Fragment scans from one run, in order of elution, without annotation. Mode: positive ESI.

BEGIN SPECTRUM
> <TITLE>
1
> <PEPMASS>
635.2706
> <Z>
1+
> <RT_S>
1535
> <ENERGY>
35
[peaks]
472.255(4); 480.286(6); 498.096(7); 589.251(6); 607.180(14); 617.173(100)
END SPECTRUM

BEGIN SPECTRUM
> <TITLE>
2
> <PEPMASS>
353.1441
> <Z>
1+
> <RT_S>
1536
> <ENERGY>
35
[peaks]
105.071(9); 231.092(4); 316.922(14); 334.978(100); 343.907(2)
END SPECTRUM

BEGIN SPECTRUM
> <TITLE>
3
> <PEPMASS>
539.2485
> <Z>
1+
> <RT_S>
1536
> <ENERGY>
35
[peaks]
179.205(11); 189.166(38); 197.186(76); 207.254(100); 215.165(5); 231.221(7); 233.253(16); 255.120(7); 273.242(81); 291.111(57)
315.262(6); 437.233(4); 445.179(7); 455.199(73); 481.301(38); 495.276(5); 503.121(10); 521.136(23)
END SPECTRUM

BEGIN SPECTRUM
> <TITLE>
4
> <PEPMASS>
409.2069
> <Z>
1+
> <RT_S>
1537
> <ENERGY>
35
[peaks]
335.033(11); 352.854(100); 390.411(4)
END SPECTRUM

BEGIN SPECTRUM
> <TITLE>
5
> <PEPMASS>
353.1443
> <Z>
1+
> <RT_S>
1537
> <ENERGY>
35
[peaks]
105.041(2); 231.099(4); 317.005(14); 334.970(100)
END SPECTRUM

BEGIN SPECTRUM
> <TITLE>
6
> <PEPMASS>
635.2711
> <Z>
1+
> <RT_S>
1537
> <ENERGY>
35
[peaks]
472.194(4); 480.233(4); 498.009(6); 589.197(6); 606.495(3); 607.298(10); 617.194(100)
END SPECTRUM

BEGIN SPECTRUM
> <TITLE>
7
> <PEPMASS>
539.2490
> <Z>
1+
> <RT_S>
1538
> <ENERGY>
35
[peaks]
179.131(12); 189.135(39); 197.107(86); 207.164(98); 215.174(7); 217.171(6); 230.997(9); 233.251(11); 255.234(7); 273.202(100)
291.194(56); 315.192(4); 445.061(8); 455.161(61); 481.289(27); 495.105(10); 503.154(8); 521.100(20)
END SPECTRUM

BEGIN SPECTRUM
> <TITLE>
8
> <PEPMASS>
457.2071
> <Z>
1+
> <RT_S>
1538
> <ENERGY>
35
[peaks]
163.031(5); 173.085(2); 191.099(32); 209.015(51); 213.089(3); 226.975(2); 248.974(3); 292.717(5); 299.282(3); 317.151(16)
335.040(7); 385.201(3); 403.130(8); 420.459(6); 421.192(31); 438.470(12); 439.127(100); 448.083(7)
END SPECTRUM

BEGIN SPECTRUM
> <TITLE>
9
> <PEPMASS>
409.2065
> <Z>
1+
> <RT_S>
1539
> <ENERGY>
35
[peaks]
335.136(13); 352.371(19); 352.989(100); 391.124(2)
END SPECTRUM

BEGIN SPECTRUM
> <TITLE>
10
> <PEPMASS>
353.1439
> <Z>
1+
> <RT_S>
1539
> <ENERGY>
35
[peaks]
231.093(4); 316.979(13); 334.998(100)
END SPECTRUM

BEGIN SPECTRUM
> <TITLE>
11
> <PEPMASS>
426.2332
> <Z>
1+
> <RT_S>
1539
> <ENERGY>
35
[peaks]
352.906(13); 408.294(47); 408.900(100)
END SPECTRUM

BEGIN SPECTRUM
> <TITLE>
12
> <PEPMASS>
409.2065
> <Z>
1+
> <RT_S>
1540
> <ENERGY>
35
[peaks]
227.124(4); 245.172(14); 263.079(13); 305.191(3); 346.255(5); 348.202(2); 353.061(6); 353.854(13); 364.233(9); 366.236(11)
374.220(12); 392.224(100); 393.134(2); 400.777(4); 401.460(3)
END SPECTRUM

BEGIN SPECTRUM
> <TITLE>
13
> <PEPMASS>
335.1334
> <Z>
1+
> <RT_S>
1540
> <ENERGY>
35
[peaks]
127.086(3); 187.056(3); 195.161(6); 231.064(39); 233.037(2); 273.132(7); 298.369(5); 299.035(15); 316.951(100)
END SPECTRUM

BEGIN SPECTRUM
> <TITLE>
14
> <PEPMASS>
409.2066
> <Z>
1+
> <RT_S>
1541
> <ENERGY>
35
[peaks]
335.052(13); 352.904(100); 390.974(2)
END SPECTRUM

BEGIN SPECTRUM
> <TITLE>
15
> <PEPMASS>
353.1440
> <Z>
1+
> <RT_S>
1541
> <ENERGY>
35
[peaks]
231.060(4); 316.985(13); 334.951(100)
END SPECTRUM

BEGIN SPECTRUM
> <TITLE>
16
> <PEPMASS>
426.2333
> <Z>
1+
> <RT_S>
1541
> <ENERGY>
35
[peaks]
352.914(10); 407.701(6); 408.731(100)
END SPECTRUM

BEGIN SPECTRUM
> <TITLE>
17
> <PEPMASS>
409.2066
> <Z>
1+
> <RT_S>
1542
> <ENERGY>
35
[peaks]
148.142(4); 149.097(2); 227.149(3); 245.199(14); 263.162(12); 305.191(3); 335.174(2); 335.962(5); 346.035(2); 353.106(11)
353.985(25); 364.186(9); 366.062(10); 369.269(2); 374.272(10); 392.218(100); 400.750(2)
END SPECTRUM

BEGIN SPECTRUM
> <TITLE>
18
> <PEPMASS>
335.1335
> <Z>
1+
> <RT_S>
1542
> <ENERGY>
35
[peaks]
127.055(3); 187.114(3); 195.157(6); 231.047(39); 233.058(2); 273.169(7); 298.881(22); 316.939(100)
END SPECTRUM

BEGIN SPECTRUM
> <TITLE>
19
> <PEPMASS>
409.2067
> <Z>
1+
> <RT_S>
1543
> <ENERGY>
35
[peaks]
335.145(11); 352.863(100); 391.022(2)
END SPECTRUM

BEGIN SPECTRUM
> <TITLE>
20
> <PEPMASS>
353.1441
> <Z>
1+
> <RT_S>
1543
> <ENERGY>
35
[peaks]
231.155(4); 317.004(13); 334.976(100)
END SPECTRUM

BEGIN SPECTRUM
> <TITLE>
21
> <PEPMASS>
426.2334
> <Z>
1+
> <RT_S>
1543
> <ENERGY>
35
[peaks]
352.883(13); 408.216(39); 408.850(100)
END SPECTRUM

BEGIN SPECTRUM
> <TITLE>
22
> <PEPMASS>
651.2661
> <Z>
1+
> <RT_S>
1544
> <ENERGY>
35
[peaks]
414.229(2); 605.294(8); 633.171(100)
END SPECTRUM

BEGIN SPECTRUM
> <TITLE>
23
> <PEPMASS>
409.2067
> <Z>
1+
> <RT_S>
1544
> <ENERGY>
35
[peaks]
148.115(2); 217.158(2); 227.229(2); 234.958(2); 245.167(13); 263.186(13); 274.138(2); 277.267(4); 305.270(4); 335.671(3)
346.244(6); 353.340(6); 354.095(15); 364.121(11); 366.304(7); 374.109(9); 392.167(100); 401.317(3)
END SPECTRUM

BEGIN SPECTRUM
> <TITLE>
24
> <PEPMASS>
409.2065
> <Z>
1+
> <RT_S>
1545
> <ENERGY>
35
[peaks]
335.017(13); 352.857(100); 391.054(3)
END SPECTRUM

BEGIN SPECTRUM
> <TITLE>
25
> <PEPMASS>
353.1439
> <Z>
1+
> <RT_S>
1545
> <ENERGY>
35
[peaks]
231.114(4); 317.130(12); 334.958(100)
END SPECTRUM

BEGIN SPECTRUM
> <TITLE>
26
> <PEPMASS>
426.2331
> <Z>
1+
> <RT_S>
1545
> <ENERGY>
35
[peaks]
352.892(8); 407.720(8); 408.745(100)
END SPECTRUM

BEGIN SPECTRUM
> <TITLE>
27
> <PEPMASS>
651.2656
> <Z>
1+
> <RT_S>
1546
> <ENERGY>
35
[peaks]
414.160(2); 605.225(9); 633.193(100)
END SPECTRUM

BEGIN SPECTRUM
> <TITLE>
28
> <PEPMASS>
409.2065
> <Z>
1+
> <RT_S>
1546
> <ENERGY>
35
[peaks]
234.884(3); 245.225(10); 263.158(17); 277.318(3); 281.157(3); 305.237(3); 340.995(2); 346.240(3); 353.877(4); 364.206(13)
366.331(13); 374.081(8); 382.187(2); 392.195(100); 401.473(5)
END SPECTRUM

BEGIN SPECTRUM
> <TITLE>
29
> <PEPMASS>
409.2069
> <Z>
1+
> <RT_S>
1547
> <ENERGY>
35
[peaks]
335.000(11); 352.883(100); 390.053(5); 391.020(5); 392.230(2)
END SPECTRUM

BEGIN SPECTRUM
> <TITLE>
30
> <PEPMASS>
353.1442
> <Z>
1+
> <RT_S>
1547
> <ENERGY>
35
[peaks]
231.112(4); 316.956(14); 334.952(100)
END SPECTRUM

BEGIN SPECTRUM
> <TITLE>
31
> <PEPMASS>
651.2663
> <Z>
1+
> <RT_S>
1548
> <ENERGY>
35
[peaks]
414.202(2); 605.258(9); 633.133(100)
END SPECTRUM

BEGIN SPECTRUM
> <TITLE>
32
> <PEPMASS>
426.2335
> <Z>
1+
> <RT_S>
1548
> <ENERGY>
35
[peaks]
279.261(3); 353.089(7); 390.142(2); 407.456(4); 408.665(100)
END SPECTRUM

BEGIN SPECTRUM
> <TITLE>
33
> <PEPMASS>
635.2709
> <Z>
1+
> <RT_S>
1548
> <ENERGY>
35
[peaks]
398.215(2); 454.318(4); 468.203(3); 472.281(10); 480.262(4); 498.144(5); 589.265(8); 607.233(15); 617.229(100)
END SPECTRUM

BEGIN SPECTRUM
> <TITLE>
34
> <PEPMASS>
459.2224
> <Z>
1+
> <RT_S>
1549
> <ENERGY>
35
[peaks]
133.171(12); 149.145(3); 175.095(100); 191.116(2); 193.157(57); 209.081(4); 210.999(54); 230.984(2); 249.022(6); 405.223(4)
422.024(5); 423.010(12); 439.120(4); 440.211(20); 440.967(35)
END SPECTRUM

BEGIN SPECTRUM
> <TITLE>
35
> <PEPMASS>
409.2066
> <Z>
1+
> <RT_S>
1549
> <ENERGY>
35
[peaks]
335.176(17); 352.851(100); 363.336(3); 365.281(5); 372.999(7); 381.199(2); 390.410(11); 391.182(37); 400.051(5)
END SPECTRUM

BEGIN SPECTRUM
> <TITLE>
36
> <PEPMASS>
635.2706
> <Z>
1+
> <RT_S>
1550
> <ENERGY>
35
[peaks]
398.267(3); 454.192(4); 468.221(3); 472.245(13); 480.154(4); 498.215(5); 589.204(9); 606.708(2); 607.342(13); 617.222(100)
END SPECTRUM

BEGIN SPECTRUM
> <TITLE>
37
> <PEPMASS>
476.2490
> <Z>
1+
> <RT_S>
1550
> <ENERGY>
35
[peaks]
193.116(26); 211.170(31); 248.934(3); 423.208(7); 439.962(4); 440.830(46); 458.837(100)
END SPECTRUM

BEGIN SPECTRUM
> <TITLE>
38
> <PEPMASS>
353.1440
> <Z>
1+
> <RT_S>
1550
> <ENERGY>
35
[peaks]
105.043(3); 231.050(5); 317.051(13); 334.927(100); 343.995(4)
END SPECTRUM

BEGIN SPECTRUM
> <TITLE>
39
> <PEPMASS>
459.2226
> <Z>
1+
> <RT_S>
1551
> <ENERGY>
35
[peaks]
133.174(10); 175.115(100); 193.143(60); 209.093(2); 211.010(56); 248.979(7); 422.230(7); 423.170(8); 439.489(6); 440.780(51)
END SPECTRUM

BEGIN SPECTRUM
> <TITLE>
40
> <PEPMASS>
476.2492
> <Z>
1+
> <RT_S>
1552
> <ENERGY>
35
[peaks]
175.160(58); 193.008(39); 211.065(41); 249.080(5); 422.953(9); 439.977(9); 440.919(59); 458.159(26); 458.847(100)
END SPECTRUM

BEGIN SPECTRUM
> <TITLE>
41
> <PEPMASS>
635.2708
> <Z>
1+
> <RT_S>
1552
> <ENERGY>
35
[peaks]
398.180(3); 454.292(4); 468.269(3); 472.214(14); 480.199(3); 498.157(5); 589.174(7); 606.724(2); 607.433(12); 617.217(100)
END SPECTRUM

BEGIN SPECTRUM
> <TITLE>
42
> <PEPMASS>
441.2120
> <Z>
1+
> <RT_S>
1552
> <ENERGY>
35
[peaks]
133.154(17); 175.223(100); 193.095(51); 211.067(16); 231.007(7); 265.269(2); 301.264(3); 319.093(10); 320.339(2); 337.091(4)
361.154(3); 376.982(2); 379.109(7); 387.207(4); 397.271(4); 405.206(27); 422.984(97); 432.030(7)
END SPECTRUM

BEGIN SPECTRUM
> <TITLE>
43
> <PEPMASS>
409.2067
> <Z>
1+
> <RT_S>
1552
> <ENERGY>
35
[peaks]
230.902(3); 243.110(2); 244.305(4); 261.228(2); 262.256(2); 263.114(2); 335.055(21); 340.837(3); 351.237(2); 352.991(100)
363.155(6); 365.355(10); 373.069(9); 381.237(4); 387.110(5); 391.178(48); 392.327(3); 400.202(6)
END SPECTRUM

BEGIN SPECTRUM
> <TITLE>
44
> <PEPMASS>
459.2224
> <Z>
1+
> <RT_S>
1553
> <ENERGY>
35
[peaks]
133.099(11); 175.161(100); 191.143(3); 193.001(66); 209.183(9); 211.180(47); 248.984(5); 405.150(4); 422.061(5); 423.090(10)
439.305(5); 440.716(51); 442.276(3)
END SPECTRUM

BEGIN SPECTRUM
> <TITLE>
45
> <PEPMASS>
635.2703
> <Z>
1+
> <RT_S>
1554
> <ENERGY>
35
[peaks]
398.178(2); 454.276(3); 468.195(3); 472.210(12); 480.265(4); 498.328(5); 589.204(8); 606.491(3); 607.352(12); 617.240(100)
END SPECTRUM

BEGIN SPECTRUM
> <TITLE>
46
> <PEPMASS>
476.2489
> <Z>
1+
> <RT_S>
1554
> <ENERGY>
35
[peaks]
175.190(42); 193.039(29); 211.105(32); 249.021(4); 423.070(8); 439.748(5); 440.850(50); 457.376(5); 458.021(5); 458.829(100)
END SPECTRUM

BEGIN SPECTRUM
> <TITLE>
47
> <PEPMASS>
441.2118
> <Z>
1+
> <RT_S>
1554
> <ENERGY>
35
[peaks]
133.066(16); 175.111(97); 193.029(60); 211.101(18); 230.913(6); 301.219(5); 319.123(10); 337.170(4); 357.332(4); 379.286(5)
387.283(5); 395.141(4); 397.231(6); 405.133(39); 422.454(40); 423.197(100); 432.041(10); 432.750(4)
END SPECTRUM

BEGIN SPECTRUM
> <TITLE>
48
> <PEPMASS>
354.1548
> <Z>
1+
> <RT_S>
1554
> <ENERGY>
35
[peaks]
130.016(4); 189.232(5); 207.047(4); 336.042(100)
END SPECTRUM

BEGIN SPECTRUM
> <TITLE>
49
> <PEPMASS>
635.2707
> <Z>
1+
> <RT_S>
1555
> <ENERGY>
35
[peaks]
398.163(2); 468.178(4); 472.129(8); 480.206(3); 498.174(4); 589.350(5); 605.218(14); 606.340(5); 607.248(8); 608.249(3)
615.209(7); 617.144(100); 618.252(26)
END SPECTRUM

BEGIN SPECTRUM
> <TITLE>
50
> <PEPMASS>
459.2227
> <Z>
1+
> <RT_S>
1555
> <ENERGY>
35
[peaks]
133.133(13); 175.095(100); 193.015(80); 209.086(5); 210.252(7); 211.127(53); 248.978(6); 355.315(3); 373.289(3); 397.244(3)
405.085(9); 413.170(6); 415.272(6); 423.208(20); 427.878(5); 440.382(21); 441.106(66); 450.101(9)
END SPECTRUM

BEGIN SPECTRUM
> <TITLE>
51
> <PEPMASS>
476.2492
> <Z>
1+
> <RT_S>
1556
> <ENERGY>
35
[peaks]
175.203(53); 192.988(40); 211.182(32); 248.838(5); 404.987(2); 423.050(10); 439.274(3); 440.326(20); 440.938(50); 457.438(7)
458.236(50); 458.953(100); 467.425(3)
END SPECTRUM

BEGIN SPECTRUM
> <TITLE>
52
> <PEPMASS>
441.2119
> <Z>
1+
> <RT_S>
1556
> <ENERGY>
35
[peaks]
133.169(9); 175.212(48); 193.099(28); 211.147(12); 230.953(6); 293.132(4); 301.168(4); 319.070(9); 357.309(4); 379.148(7)
394.183(5); 395.133(4); 397.217(7); 404.984(25); 422.209(21); 423.157(100); 424.296(5); 432.045(17)
END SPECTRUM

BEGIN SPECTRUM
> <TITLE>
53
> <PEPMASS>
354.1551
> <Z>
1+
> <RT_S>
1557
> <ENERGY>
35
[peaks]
130.089(3); 189.168(3); 207.123(3); 336.071(100)
END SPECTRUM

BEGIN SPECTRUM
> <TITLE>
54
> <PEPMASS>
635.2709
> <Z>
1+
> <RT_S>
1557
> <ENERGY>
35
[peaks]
468.152(4); 472.144(6); 480.117(3); 498.245(3); 589.207(4); 605.173(16); 606.215(6); 607.282(7); 608.228(2); 615.184(7)
617.147(100); 618.194(23)
END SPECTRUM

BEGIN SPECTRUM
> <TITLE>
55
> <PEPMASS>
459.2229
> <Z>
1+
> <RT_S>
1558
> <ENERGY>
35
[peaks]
175.203(87); 191.076(8); 193.192(63); 209.127(9); 211.088(40); 377.453(12); 390.428(46); 405.292(6); 412.466(5); 413.412(6)
415.319(6); 423.189(13); 427.731(32); 428.447(17); 440.370(36); 441.175(100); 449.963(44); 450.934(8)
END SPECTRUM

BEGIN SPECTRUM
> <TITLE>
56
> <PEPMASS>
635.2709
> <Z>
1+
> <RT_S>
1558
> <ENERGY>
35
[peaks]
469.186(3); 472.424(3); 473.254(5); 481.369(3); 498.164(2); 499.148(3); 589.722(3); 590.422(5); 608.244(11); 617.698(31)
618.324(100); 626.846(3)
END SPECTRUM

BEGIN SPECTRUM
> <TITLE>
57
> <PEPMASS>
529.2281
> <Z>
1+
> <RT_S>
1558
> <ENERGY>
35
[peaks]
175.141(5); 185.151(3); 207.167(7); 245.177(15); 263.136(100); 279.210(10); 281.014(74); 413.229(6); 429.053(4); 443.211(10)
467.207(3); 475.120(8); 483.373(4); 485.307(6); 492.362(9); 493.087(39); 510.864(80); 520.392(5)
END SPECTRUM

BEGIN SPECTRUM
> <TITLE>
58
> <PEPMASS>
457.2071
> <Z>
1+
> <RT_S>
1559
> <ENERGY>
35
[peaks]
145.086(4); 173.216(4); 191.141(33); 209.180(77); 226.931(9); 282.217(6); 299.226(4); 310.266(10); 317.109(11); 328.158(6)
335.081(8); 353.330(4); 395.238(3); 402.994(4); 411.346(6); 420.991(34); 439.077(100); 447.954(7)
END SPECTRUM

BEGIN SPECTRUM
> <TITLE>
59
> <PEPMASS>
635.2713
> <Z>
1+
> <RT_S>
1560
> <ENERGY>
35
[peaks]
468.224(4); 472.113(4); 480.184(2); 498.213(3); 589.289(5); 605.211(26); 606.261(10); 607.190(6); 615.251(8); 617.169(100)
618.243(25)
END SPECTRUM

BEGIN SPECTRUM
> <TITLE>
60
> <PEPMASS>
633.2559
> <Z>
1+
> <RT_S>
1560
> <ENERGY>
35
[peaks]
466.130(2); 468.203(4); 470.334(3); 496.248(2); 587.263(6); 597.232(7); 605.205(100); 614.611(5); 615.218(29)
END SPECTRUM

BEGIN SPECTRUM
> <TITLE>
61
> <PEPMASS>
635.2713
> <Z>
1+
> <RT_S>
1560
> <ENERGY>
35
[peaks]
469.190(3); 473.201(4); 499.268(2); 590.357(5); 607.651(3); 608.304(5); 618.156(100)
END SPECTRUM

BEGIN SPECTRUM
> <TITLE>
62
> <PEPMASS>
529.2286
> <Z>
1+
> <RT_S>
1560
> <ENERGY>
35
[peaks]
207.061(11); 245.187(15); 263.231(88); 279.195(9); 281.010(99); 357.205(10); 413.124(16); 429.122(8); 435.064(7); 443.105(21)
457.120(7); 467.338(7); 475.149(8); 485.084(13); 492.915(58); 510.115(41); 511.116(100); 519.986(14)
END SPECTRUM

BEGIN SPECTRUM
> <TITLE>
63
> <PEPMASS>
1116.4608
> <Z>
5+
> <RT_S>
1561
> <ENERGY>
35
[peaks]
1081.933(25); 1082.746(23); 1093.444(22); 1325.218(21); 1326.149(24); 1329.984(23); 1332.409(22); 1333.267(27); 1338.136(24); 1349.379(24)
1350.160(23); 1353.811(100); 1354.747(60); 1358.117(27); 1366.137(26); 1367.044(27); 1369.710(20); 1370.440(38)
END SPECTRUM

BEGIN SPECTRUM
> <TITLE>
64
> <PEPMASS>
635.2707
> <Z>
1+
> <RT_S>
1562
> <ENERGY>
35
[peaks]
398.205(2); 468.145(6); 472.164(4); 480.093(2); 498.191(2); 589.332(4); 605.249(46); 606.312(16); 607.278(7); 615.284(13)
616.560(14); 617.252(100); 618.282(29)
END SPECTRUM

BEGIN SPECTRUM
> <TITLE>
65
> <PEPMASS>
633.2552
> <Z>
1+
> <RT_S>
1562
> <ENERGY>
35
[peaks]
466.195(3); 468.265(3); 587.361(6); 597.326(3); 605.156(100); 615.158(24)
END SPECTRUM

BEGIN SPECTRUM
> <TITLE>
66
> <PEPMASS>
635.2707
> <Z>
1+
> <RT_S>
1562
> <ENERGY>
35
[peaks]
469.194(3); 473.347(3); 499.208(2); 590.304(5); 607.627(2); 608.293(7); 618.170(100)
END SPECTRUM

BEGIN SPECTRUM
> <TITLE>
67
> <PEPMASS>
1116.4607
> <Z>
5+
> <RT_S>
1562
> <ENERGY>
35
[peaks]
1082.566(41); 1098.632(23); 1280.105(18); 1280.961(22); 1329.021(20); 1329.890(29); 1332.818(31); 1334.096(28); 1337.606(17); 1350.077(29)
1353.005(20); 1353.677(26); 1354.514(100); 1358.093(32); 1366.033(29); 1367.029(38); 1369.433(19); 1370.427(48)
END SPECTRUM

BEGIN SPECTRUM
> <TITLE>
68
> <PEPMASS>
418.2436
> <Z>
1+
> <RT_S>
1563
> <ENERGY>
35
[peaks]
382.155(12); 400.154(100); 409.013(2)
END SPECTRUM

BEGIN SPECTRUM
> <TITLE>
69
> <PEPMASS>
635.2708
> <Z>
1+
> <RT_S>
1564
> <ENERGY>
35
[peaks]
468.241(5); 472.344(2); 498.270(2); 587.263(3); 589.290(4); 590.333(2); 605.184(49); 606.275(17); 607.294(8); 608.305(2)
615.205(9); 616.601(16); 617.245(100); 618.266(31)
END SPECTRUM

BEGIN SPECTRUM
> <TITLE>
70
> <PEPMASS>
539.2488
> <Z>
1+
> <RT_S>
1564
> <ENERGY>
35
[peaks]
255.243(5); 273.143(19); 291.109(100); 502.987(6); 520.955(13)
END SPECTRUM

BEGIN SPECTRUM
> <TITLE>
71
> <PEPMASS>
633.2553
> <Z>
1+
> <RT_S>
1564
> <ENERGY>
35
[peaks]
466.171(3); 468.195(2); 587.243(6); 597.269(3); 605.124(100); 614.530(2); 615.206(21)
END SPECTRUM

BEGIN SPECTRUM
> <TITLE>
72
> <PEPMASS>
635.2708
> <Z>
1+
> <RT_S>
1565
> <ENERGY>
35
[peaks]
469.225(3); 473.271(2); 499.226(3); 590.332(5); 608.219(8); 617.688(17); 618.290(100); 626.777(2)
END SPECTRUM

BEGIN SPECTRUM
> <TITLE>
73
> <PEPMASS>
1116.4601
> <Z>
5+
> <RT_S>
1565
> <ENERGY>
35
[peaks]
1081.900(22); 1082.793(41); 1098.665(29); 1281.158(26); 1325.369(22); 1328.835(27); 1329.928(23); 1332.347(26); 1333.297(33); 1353.362(21)
1354.103(100); 1354.797(48); 1357.881(28); 1358.702(20); 1366.253(40); 1367.148(25); 1370.188(45); 1371.010(31)
END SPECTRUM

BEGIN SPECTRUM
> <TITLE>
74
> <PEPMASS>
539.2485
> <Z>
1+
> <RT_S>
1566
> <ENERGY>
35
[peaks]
255.309(3); 273.133(13); 291.121(100); 503.014(4); 520.917(6)
END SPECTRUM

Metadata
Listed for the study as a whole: Physcomitrium patens, blank sample
Mass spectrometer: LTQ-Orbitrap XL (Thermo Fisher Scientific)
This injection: strain: Gransden; tissue: gametophore; treatment: 34S treatment
Dataset: Physcomitrella patens metabolite analysis using stable isotopes
Repository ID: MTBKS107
